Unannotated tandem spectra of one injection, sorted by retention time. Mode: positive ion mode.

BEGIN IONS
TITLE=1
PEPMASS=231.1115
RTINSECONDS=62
120.0728 34
128.0426 57
128.1021 31
132.0778 31
158.0789 100
167.9136 31
172.0947 58
185.1022 52
186.1087 34
187.1123 47
END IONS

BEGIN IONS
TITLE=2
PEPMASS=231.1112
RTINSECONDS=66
97.9845 36
102.0174 36
115.0515 36
128.0458 36
141.0939 35
144.0599 53
145.0682 36
158.0781 55
158.0947 43
170.0915 100
END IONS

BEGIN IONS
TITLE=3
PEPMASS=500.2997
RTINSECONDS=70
187.1141 23
221.2448 28
231.1058 100
232.1175 26
254.0520 24
270.2140 27
282.1059 34
298.1641 28
334.8281 30
384.9076 25
END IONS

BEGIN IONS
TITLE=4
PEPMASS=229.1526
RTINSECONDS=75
105.8774 31
116.0695 31
130.1571 27
143.8796 26
144.0622 46
158.0785 100
159.0865 25
171.0895 51
177.0952 38
206.9215 25
END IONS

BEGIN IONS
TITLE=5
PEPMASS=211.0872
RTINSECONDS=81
118.0456 34
140.9095 35
166.1110 43
166.9403 34
168.0630 31
176.9258 36
182.0836 39
193.9465 34
196.0577 100
197.0650 42
END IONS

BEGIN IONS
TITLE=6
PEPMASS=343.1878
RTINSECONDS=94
56.9808 47
125.0668 58
170.0550 50
187.1116 51
196.8893 50
203.1158 48
250.1699 54
261.0510 48
268.8848 57
284.1417 100
END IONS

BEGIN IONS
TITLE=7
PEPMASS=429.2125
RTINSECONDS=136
136.0004 46
171.0631 47
223.9281 47
293.1627 48
326.1371 50
344.1665 92
401.2686 53
401.8586 100
420.8548 53
421.1923 51
END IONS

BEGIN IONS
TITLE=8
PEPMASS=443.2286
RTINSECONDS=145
65.0459 44
127.0839 44
171.1125 44
207.0131 45
312.3559 47
325.1592 44
395.1664 50
430.1606 45
434.5226 45
441.2931 100
END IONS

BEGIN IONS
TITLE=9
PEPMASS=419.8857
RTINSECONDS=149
143.1097 92
187.1073 74
270.1407 71
275.1288 44
317.6601 47
329.1442 43
336.1699 100
336.6681 91
374.2677 44
402.1565 43
END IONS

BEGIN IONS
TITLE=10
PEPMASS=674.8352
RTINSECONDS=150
376.8741 27
431.1866 28
431.2237 25
437.1561 25
506.2543 34
522.2204 28
630.2148 26
669.3209 27
672.3147 31
674.8300 100
END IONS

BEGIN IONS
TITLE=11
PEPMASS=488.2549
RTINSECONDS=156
127.0818 39
214.0861 39
245.1107 100
282.1096 39
351.6911 39
417.1901 42
418.9719 39
468.2395 64
476.7460 40
478.6723 42
END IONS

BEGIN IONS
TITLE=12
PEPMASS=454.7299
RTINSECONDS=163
129.0938 30
181.0916 40
189.0818 100
211.1008 27
242.1104 31
365.7070 28
366.1675 26
380.1330 26
408.1911 32
452.2169 27
END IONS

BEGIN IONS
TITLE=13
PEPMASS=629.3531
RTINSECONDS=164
166.0779 32
197.1222 100
242.1046 41
244.1292 80
268.1383 33
270.1456 31
327.1838 32
327.2198 31
383.2291 48
471.2017 32
END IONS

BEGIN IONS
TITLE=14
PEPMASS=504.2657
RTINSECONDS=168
120.0754 71
185.0865 51
187.0996 58
213.1493 45
240.0992 46
244.1267 100
255.1248 48
380.7150 45
437.8715 45
453.2285 45
END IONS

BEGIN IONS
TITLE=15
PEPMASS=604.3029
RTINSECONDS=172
227.0976 100
233.1263 57
261.1198 82
326.1688 56
360.1895 43
441.2289 43
461.2404 38
489.2335 82
490.2379 53
604.2961 67
END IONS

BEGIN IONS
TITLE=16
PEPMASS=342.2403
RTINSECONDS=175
110.9675 36
162.0946 37
173.0912 40
182.0517 37
183.1405 41
186.0491 38
208.9272 55
214.0425 40
229.1492 100
317.1036 39
END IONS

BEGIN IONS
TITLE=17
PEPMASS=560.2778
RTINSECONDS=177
120.0759 32
143.1240 21
169.0898 34
189.0869 33
219.1368 21
229.1534 31
245.1101 100
276.1163 25
281.1647 20
316.1641 25
END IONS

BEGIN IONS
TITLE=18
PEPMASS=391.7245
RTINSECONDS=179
126.0478 83
130.0440 50
149.0190 44
164.0764 47
211.1359 100
228.1304 49
229.1470 84
247.1068 64
339.6661 47
348.3932 49
END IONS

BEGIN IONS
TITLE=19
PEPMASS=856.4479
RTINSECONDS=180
155.0782 32
268.1222 31
397.2081 31
397.2422 37
626.3011 33
634.2978 32
643.3278 100
644.2577 31
644.3277 42
697.5678 32
END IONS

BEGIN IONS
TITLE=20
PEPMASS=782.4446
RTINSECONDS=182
300.2018 28
338.6810 25
537.3069 32
555.3137 100
556.3149 56
556.6978 24
600.3337 31
620.2908 27
636.3709 33
660.0377 28
END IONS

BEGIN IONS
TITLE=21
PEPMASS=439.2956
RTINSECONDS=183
129.0964 97
158.0534 53
161.1031 54
181.0900 82
200.0763 58
217.1419 53
229.1610 100
263.1253 57
296.0829 58
301.1401 53
END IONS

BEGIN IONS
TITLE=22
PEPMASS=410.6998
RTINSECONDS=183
141.0987 36
143.1147 39
171.0737 43
173.0876 100
183.1432 40
355.1528 41
355.7321 36
377.6646 36
383.8861 38
388.1880 36
END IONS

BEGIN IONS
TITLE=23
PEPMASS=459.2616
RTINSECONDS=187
103.8624 37
127.0785 50
167.0741 46
169.1245 100
263.1343 77
287.0260 46
314.1272 37
345.9942 35
360.1910 61
363.0790 36
END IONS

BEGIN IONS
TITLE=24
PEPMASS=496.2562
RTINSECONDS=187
157.1252 42
169.0705 43
201.1184 100
202.1216 42
217.1006 41
224.1098 42
226.9505 44
229.1204 67
351.2052 83
380.1992 44
END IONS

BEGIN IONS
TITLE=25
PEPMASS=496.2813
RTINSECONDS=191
94.0117 35
199.1036 38
254.1250 38
266.1069 55
314.1872 39
351.1997 100
379.1882 68
436.1833 41
440.1812 42
486.2230 41
END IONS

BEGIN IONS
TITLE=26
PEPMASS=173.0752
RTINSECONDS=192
97.0120 78
115.0493 100
130.0663 62
138.9513 67
145.0202 75
151.1062 46
157.0104 78
157.9542 59
171.0448 65
END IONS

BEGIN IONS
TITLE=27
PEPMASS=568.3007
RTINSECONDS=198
120.0777 27
130.0800 27
169.1277 100
197.1245 92
239.1263 29
328.2196 60
338.1367 52
350.0882 28
376.1368 28
399.2109 30
END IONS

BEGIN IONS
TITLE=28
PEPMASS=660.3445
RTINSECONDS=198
161.0903 83
169.1300 81
177.0820 88
188.1416 100
215.1089 83
244.1674 90
563.2885 87
636.4985 93
656.6679 100
657.3669 93
END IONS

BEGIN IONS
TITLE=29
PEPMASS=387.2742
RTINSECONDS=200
132.0961 17
170.1823 19
178.1195 31
205.1262 100
206.1310 17
236.1178 17
264.0846 17
264.1364 17
314.1204 17
330.1089 17
END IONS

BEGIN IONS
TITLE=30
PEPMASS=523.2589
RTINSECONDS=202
116.0641 39
120.0737 46
136.0694 48
143.1113 79
171.1062 56
217.1291 52
218.1354 41
233.1251 100
245.1227 69
261.1204 77
END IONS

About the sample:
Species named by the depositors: Bacteria
Instrument: maXis
Health: cystic fibrosis
Material: bacterial culture
Medium: artificial sputum medium
Method: maXis LC-MS/MS
Project: CF sputum bacterial isolates
